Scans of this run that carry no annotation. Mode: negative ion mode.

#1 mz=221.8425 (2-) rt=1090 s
strong (>30%): 221.843
weak (<5%): 145.898 161.894 162.839 176.837 186.873 202.888 203.832 203.876 204.884

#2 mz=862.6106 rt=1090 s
strong (>30%): 213.015 215.766 215.793
medium (5-30%): 215.195 245.251 418.491

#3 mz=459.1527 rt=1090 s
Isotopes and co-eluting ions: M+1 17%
strong (>30%): 245.091
medium (5-30%): 215.941 459.152

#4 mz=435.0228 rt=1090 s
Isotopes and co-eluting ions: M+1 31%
strong (>30%): 435.023
weak (<5%): 215.929 215.955 327.007 347.012 367.018 395.004 415.016

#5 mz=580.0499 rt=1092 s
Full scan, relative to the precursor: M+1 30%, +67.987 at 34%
strong (>30%): 580.050
medium (5-30%): 367.035
weak (<5%): 218.118 218.145 347.033 471.035 491.046 511.050 559.036 560.043

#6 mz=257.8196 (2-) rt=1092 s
strong (>30%): 219.845 221.842

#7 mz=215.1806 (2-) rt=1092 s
strong (>30%): 125.872
medium (5-30%): 126.880 157.863 182.860 194.987
weak (<5%): 122.893 166.992 219.112

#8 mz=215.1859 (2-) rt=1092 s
strong (>30%): 125.872
medium (5-30%): 126.880 157.863 182.859 194.988
weak (<5%): 122.893 170.871

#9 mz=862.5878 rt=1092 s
strong (>30%): 60.933 84.966 151.094 213.015 491.104 702.325

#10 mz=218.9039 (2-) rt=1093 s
strong (>30%): 61.987 142.897 158.893 159.893 160.841 174.989 178.993 198.981
medium (5-30%): 157.884 199.000

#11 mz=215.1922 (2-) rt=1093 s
strong (>30%): 125.872
medium (5-30%): 126.880 157.863 182.860 194.987
weak (<5%): 122.894 166.992

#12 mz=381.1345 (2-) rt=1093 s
strong (>30%): 381.134
medium (5-30%): 154.053 208.075 219.015 240.066 340.985 360.997
weak (<5%): 60.585 77.602 320.997

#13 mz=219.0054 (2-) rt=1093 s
strong (>30%): 61.987 129.867 158.892 159.893 160.842 174.990 201.835 202.887 217.019 219.007

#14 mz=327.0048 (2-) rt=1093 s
strong (>30%): 327.006
medium (5-30%): 217.021 286.991 307.001
weak (<5%): 60.667 185.363 240.989 278.986 301.665 325.006

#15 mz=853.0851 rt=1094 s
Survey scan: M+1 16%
strong (>30%): 853.088
medium (5-30%): 213.014 237.931 839.242

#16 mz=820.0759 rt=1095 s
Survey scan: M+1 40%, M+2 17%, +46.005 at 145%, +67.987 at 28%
strong (>30%): 218.164 820.083
medium (5-30%): 136.013 247.101 357.953 484.086 567.916 671.489 714.642

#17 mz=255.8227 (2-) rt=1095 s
strong (>30%): 219.845

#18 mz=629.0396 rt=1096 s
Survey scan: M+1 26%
strong (>30%): 629.039
weak (<5%): 160.180 416.028 578.173 609.036

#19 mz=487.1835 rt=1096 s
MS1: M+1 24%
strong (>30%): 73.040 259.107 487.183
medium (5-30%): 85.040 173.059 219.123

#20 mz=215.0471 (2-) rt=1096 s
strong (>30%): 125.872
medium (5-30%): 122.893 126.880 157.863 166.992 182.859 194.988 219.118
weak (<5%): 159.042 186.898

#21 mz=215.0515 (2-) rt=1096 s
strong (>30%): 125.872
medium (5-30%): 126.880 157.863 166.992 182.859 194.987
weak (<5%): 122.894

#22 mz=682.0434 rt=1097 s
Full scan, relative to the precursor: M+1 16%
strong (>30%): 213.015 453.034 682.045
medium (5-30%): 60.939 143.011 650.054
weak (<5%): 60.936 229.010 239.011

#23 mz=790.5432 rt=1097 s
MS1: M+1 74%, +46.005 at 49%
strong (>30%): 60.938 148.139 255.235 270.995 281.251 283.268 301.709 327.230 568.463 702.585

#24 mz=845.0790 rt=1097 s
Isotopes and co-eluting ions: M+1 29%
strong (>30%): 77.008 88.973 97.012 109.974 150.156 234.284 845.070

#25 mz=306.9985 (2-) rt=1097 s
strong (>30%): 307.000
medium (5-30%): 130.983 218.701 266.989 286.992
weak (<5%): 55.134 60.595 92.102 96.958 158.977

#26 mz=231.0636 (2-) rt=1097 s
strong (>30%): 99.925 159.042 175.942 184.950 231.064
medium (5-30%): 115.920 116.928 127.870 167.067 187.941

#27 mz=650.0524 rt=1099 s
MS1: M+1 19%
strong (>30%): 650.051
medium (5-30%): 60.944 213.014 435.022 436.025
weak (<5%): 290.312 335.210 562.919 592.039

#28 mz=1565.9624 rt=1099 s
strong (>30%): 108.478 142.365 144.576 159.449 375.806 651.659 702.015

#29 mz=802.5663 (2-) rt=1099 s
strong (>30%): 60.937 60.940 255.234 279.233 301.656 702.148
medium (5-30%): 83.033 228.232 299.695 555.618

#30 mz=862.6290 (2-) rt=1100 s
strong (>30%): 213.015 215.978
medium (5-30%): 60.754 101.932 126.193 167.779 435.026 471.535 768.470 825.124

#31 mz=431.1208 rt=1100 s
strong (>30%): 173.058 199.037 231.075
medium (5-30%): 215.940 215.972 390.994 411.004
weak (<5%): 171.056 231.010

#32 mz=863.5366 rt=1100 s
strong (>30%): 60.936 60.939 213.014 435.022 701.632 752.896
medium (5-30%): 761.149

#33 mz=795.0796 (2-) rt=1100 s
strong (>30%): 60.619 218.037 795.075
medium (5-30%): 57.417 82.186 82.473 107.063 213.017 217.970

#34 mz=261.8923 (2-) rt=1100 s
strong (>30%): 160.842 219.845 223.840 246.869 261.893
medium (5-30%): 210.892 218.047 228.903 242.919 279.857

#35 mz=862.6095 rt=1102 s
strong (>30%): 215.956
medium (5-30%): 61.026 213.015 215.931 506.853 537.954

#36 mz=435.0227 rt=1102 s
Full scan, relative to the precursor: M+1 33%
strong (>30%): 435.023
weak (<5%): 144.871 152.995 215.933 215.966 327.006 347.012 367.019 395.005 415.016

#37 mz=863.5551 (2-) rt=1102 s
strong (>30%): 60.933 60.936 68.510 213.014 253.916 285.982 395.978 435.019 631.023 702.392

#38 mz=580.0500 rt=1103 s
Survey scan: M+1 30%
strong (>30%): 580.050
medium (5-30%): 367.035
weak (<5%): 219.008 301.702 347.028 471.031 491.047 559.038 560.039

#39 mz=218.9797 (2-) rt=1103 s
strong (>30%): 61.987 129.867 158.892 160.842 172.883 174.989 198.982 201.835
medium (5-30%): 127.869 201.880

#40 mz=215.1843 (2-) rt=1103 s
strong (>30%): 125.872
medium (5-30%): 126.880 157.862 182.859 194.988
weak (<5%): 122.894 166.993 219.111

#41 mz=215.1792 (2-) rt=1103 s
strong (>30%): 125.872
medium (5-30%): 122.893 126.880 157.863 182.859 194.987
weak (<5%): 166.993 218.136

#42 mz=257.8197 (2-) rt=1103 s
strong (>30%): 219.845 221.842

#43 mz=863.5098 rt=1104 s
strong (>30%): 213.014 218.748 470.783
medium (5-30%): 78.087 114.893 276.080 347.011 395.307 415.988 765.016

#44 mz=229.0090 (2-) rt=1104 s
strong (>30%): 229.010
medium (5-30%): 80.916 125.873 181.897
weak (<5%): 99.925 100.925 202.888 204.884 209.003 219.017

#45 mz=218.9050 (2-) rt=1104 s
strong (>30%): 61.987 129.866 158.892 160.841 170.987 172.883 174.990 198.981 198.999 201.834

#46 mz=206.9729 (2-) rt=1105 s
strong (>30%): 118.992 127.870 162.982
medium (5-30%): 125.872 159.859 162.839 163.847 164.895 174.861 206.971

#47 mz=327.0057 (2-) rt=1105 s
strong (>30%): 327.006
medium (5-30%): 217.014 286.992 307.000
weak (<5%): 60.666 96.997 115.505 161.106 209.863 278.985

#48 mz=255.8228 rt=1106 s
strong (>30%): 219.845

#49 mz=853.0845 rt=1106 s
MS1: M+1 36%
strong (>30%): 60.939 853.094
medium (5-30%): 60.936 213.014 381.680 402.365 522.889 539.201 701.781 740.597

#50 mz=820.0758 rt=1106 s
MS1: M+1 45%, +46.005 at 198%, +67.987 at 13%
strong (>30%): 820.075
medium (5-30%): 421.320 465.536 512.835 636.288

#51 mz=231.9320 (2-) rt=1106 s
strong (>30%): 99.925 100.933 115.920 116.928 127.869 129.935 143.951 175.942 186.934 187.942

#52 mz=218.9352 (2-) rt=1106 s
strong (>30%): 61.987 129.867 158.892 160.841 172.883 174.989 198.982 201.835
medium (5-30%): 159.893 199.000

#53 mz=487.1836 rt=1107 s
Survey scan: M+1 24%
strong (>30%): 73.040 215.047 259.106 487.185
medium (5-30%): 60.942 85.040 173.057 215.073 301.704

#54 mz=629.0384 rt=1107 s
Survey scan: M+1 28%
strong (>30%): 629.040
medium (5-30%): 219.104
weak (<5%): 312.143 481.001 501.015 606.689 609.034

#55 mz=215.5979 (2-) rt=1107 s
strong (>30%): 125.872
medium (5-30%): 126.880 157.863
weak (<5%): 170.871

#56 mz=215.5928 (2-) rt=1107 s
strong (>30%): 125.872
medium (5-30%): 126.880 157.863

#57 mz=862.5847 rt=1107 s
strong (>30%): 60.933 169.192 213.015 224.854 291.018 602.477 702.399 736.955
medium (5-30%): 60.025 238.820

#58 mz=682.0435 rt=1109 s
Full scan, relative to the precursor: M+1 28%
strong (>30%): 213.015 453.034 682.043
medium (5-30%): 60.936 60.939 143.011 229.010 239.011 650.051
weak (<5%): 249.724

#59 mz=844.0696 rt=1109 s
strong (>30%): 60.942 60.946 138.067 216.939 297.007 712.384 712.522

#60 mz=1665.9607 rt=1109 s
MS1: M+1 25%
strong (>30%): 218.715
medium (5-30%): 115.275 118.731 142.991 800.239

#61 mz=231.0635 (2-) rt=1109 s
strong (>30%): 159.042 184.950 231.064
medium (5-30%): 99.925 115.920 127.869 156.955 167.068 175.942 187.941

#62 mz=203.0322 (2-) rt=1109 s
strong (>30%): 159.042 203.032
medium (5-30%): 160.892

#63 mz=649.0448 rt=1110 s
strong (>30%): 649.046
medium (5-30%): 435.023
weak (<5%): 60.944 213.014 327.007 347.012 367.020 387.025 580.054 629.033

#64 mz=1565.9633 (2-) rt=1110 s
strong (>30%): 216.423
medium (5-30%): 127.197 183.351 216.397 218.887

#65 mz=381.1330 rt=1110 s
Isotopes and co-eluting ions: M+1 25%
strong (>30%): 381.134
medium (5-30%): 154.053 208.075 215.088 215.114 240.066 340.987
weak (<5%): 60.922 281.002 361.004

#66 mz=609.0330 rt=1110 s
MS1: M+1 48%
strong (>30%): 609.033
medium (5-30%): 60.584 72.326 219.090
weak (<5%): 67.227 77.272 84.260 85.558 114.289 491.923

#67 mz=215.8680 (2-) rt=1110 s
strong (>30%): 125.872 157.863
medium (5-30%): 126.881

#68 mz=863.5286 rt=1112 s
strong (>30%): 215.982
medium (5-30%): 75.995 105.018 213.014 271.216 402.148 463.507 553.584 625.724 718.153

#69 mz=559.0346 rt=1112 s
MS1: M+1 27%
strong (>30%): 559.036
weak (<5%): 60.938 108.994 171.213 416.944 511.975 539.030

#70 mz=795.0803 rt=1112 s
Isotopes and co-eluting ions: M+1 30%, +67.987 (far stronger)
strong (>30%): 60.935 702.727 795.075
medium (5-30%): 63.061 119.096 137.128

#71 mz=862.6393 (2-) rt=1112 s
strong (>30%): 60.935 80.684 100.290 175.993 182.337 197.812 213.014 702.770 702.885 769.471

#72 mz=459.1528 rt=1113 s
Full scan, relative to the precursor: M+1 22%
strong (>30%): 245.091
medium (5-30%): 215.931 215.957 459.152

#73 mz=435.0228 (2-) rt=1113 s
strong (>30%): 435.023
weak (<5%): 60.587 219.003 219.027 307.001 327.007 347.013 367.018 395.016 415.019

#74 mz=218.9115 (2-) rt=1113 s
strong (>30%): 61.987 129.867 174.990 198.999 201.835 216.785
medium (5-30%): 160.842 170.987 172.883 198.982

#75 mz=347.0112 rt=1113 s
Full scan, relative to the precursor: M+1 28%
strong (>30%): 347.012
medium (5-30%): 216.765 306.997 327.005
weak (<5%): 160.841 162.838 189.104 236.804 286.992 306.275

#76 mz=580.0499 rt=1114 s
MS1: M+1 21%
strong (>30%): 580.050
medium (5-30%): 367.035
weak (<5%): 86.940 218.998 219.023 268.083 491.050 559.036 560.043

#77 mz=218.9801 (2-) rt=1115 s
strong (>30%): 61.987 129.866 158.892 160.841 174.990 175.037 198.982 201.834 201.879 202.887

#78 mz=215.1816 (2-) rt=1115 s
strong (>30%): 125.873
medium (5-30%): 126.880 157.863 182.859 194.988
weak (<5%): 170.870

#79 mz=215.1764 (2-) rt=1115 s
strong (>30%): 125.872
medium (5-30%): 126.880 157.862 182.859 194.987
weak (<5%): 166.992 219.102

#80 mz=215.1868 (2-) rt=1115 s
strong (>30%): 125.872
medium (5-30%): 126.880 157.863 182.859 194.988
weak (<5%): 219.095

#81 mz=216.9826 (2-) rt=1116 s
strong (>30%): 127.869 172.993 216.986
medium (5-30%): 61.987 125.872 145.026 156.894 159.860 170.887 184.858

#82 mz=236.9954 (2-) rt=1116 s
strong (>30%): 216.989 217.016 236.997
medium (5-30%): 60.667 91.672 92.995 170.988 186.999 193.354 234.027

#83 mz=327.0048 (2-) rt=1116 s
strong (>30%): 327.005
medium (5-30%): 219.323 286.991 307.001
weak (<5%): 60.578 85.546 103.789 178.489 194.949 199.851

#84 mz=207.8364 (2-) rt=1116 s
strong (>30%): 125.872 127.869 162.839 163.846
medium (5-30%): 157.863 159.860
weak (<5%): 163.986 176.858 207.840

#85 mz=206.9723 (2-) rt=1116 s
strong (>30%): 118.992 127.869 162.982
medium (5-30%): 125.872 159.860 162.838 163.847 164.895 174.861 206.972

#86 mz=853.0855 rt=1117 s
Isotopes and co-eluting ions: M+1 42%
strong (>30%): 853.092
medium (5-30%): 60.938 337.282 526.842 702.254 801.719

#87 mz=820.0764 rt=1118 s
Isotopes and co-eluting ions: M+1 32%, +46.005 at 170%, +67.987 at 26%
strong (>30%): 218.149 218.175 820.075
medium (5-30%): 153.006 301.709 782.690

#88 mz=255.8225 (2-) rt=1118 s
strong (>30%): 219.845

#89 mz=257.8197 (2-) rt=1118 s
strong (>30%): 219.845 221.842

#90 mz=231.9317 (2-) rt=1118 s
strong (>30%): 99.925 100.933 115.920 116.928 127.869 142.943 143.951 175.941 186.934 187.942

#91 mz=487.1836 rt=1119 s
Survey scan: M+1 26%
strong (>30%): 73.040 215.054 259.107 487.184
medium (5-30%): 60.942 85.040 173.058
weak (<5%): 60.939 459.026

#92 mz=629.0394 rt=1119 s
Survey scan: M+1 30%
strong (>30%): 629.039
medium (5-30%): 219.098
weak (<5%): 338.095 397.705

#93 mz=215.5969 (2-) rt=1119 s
strong (>30%): 125.872
medium (5-30%): 126.880 157.863

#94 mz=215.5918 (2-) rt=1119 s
strong (>30%): 125.872
medium (5-30%): 126.880 157.863
weak (<5%): 170.871

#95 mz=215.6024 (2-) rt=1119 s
strong (>30%): 125.872
medium (5-30%): 126.880 157.863

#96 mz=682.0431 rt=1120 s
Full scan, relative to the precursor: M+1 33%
strong (>30%): 213.014 453.033 682.044
medium (5-30%): 60.937 143.011 229.011 239.011 650.054

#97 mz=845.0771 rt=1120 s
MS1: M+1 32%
strong (>30%): 231.824 257.839 271.142 299.329 394.162 491.747 845.084

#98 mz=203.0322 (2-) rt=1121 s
strong (>30%): 159.042 203.032
medium (5-30%): 160.892

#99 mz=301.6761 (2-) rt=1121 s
strong (>30%): 217.347 217.381 221.843 223.840 262.884 263.891 265.888
medium (5-30%): 60.933 217.410 264.883

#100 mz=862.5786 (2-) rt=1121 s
strong (>30%): 60.934 122.854 150.708 159.359 213.015 301.703 661.926 701.614
medium (5-30%): 107.101 813.681

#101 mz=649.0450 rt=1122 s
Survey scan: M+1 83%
strong (>30%): 649.046
medium (5-30%): 435.022
weak (<5%): 209.154 213.014 347.014 367.018 387.027 436.021 580.046 629.041

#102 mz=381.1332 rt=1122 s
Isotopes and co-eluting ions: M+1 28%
strong (>30%): 381.134
medium (5-30%): 154.053 208.076 218.996 240.066 360.995
weak (<5%): 179.154 260.111 320.994 340.986

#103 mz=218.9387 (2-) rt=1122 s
strong (>30%): 61.987 129.867 160.841 172.883 174.990 198.982 201.835
medium (5-30%): 127.869 158.892 170.987

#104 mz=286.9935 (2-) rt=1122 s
strong (>30%): 286.993
medium (5-30%): 236.996 266.985
weak (<5%): 59.024 60.941 60.944 66.830 73.040 247.002 305.003

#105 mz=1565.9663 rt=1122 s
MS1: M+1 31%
strong (>30%): 162.444 710.771 981.438
medium (5-30%): 153.679

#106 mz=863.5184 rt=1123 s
strong (>30%): 213.015 215.984
medium (5-30%): 72.982 98.028 154.958 301.703

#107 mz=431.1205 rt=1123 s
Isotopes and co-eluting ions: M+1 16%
strong (>30%): 173.058 199.037 231.075
medium (5-30%): 60.938 231.010 231.050 301.706 390.997 411.003
weak (<5%): 171.057

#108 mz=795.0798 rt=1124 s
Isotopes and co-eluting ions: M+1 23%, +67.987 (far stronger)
strong (>30%): 60.652 217.292 217.318 795.073
medium (5-30%): 155.511 213.014 301.658 350.990

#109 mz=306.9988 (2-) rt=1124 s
strong (>30%): 307.000
medium (5-30%): 218.993 219.018 266.988 286.993
weak (<5%): 60.585 96.959 158.978 161.841 214.927

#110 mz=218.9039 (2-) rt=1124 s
strong (>30%): 61.987 129.867 160.842 174.989 201.835
medium (5-30%): 158.892 170.987 172.883 198.981 202.888

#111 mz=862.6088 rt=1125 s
strong (>30%): 215.934 215.961
medium (5-30%): 108.962 213.016 280.119 298.778 748.059 798.249

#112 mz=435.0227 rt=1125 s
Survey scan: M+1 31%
strong (>30%): 435.023
weak (<5%): 327.006 347.012 395.010 415.018

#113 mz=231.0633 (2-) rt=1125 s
strong (>30%): 159.042 184.950 231.064
medium (5-30%): 99.925 127.869 140.960 156.955 167.067 175.942 181.897

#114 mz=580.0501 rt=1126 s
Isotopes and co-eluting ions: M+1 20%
strong (>30%): 580.050
medium (5-30%): 367.036
weak (<5%): 52.900 126.083 219.012 491.047 559.037 560.044

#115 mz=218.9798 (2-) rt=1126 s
strong (>30%): 61.987 129.867 160.841 174.990 198.982 201.835 201.879 202.887
medium (5-30%): 159.894 184.876

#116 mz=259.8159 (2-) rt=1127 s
strong (>30%): 221.842 223.839
medium (5-30%): 218.761

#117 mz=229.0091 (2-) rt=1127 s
strong (>30%): 80.916 229.010
medium (5-30%): 125.872 181.897
weak (<5%): 99.925 100.925 182.954 202.887 209.003 218.754

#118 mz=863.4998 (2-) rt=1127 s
strong (>30%): 60.933 77.615 206.153 213.014 301.709 407.293 645.252 702.322 891.897
medium (5-30%): 64.183

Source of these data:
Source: Danio rerio
Instrument: Thermo Q Exactive HF-X Orbitrap
Sample: material: muscle; method: reversed phase C18, positive/negative switching, lipidomics; genotype: wild type; time: 4 weeks; chromatography: Reversed phase; ACQUITY UPLC BEH C18 (100 x 2.1mm,1.7um)
Title: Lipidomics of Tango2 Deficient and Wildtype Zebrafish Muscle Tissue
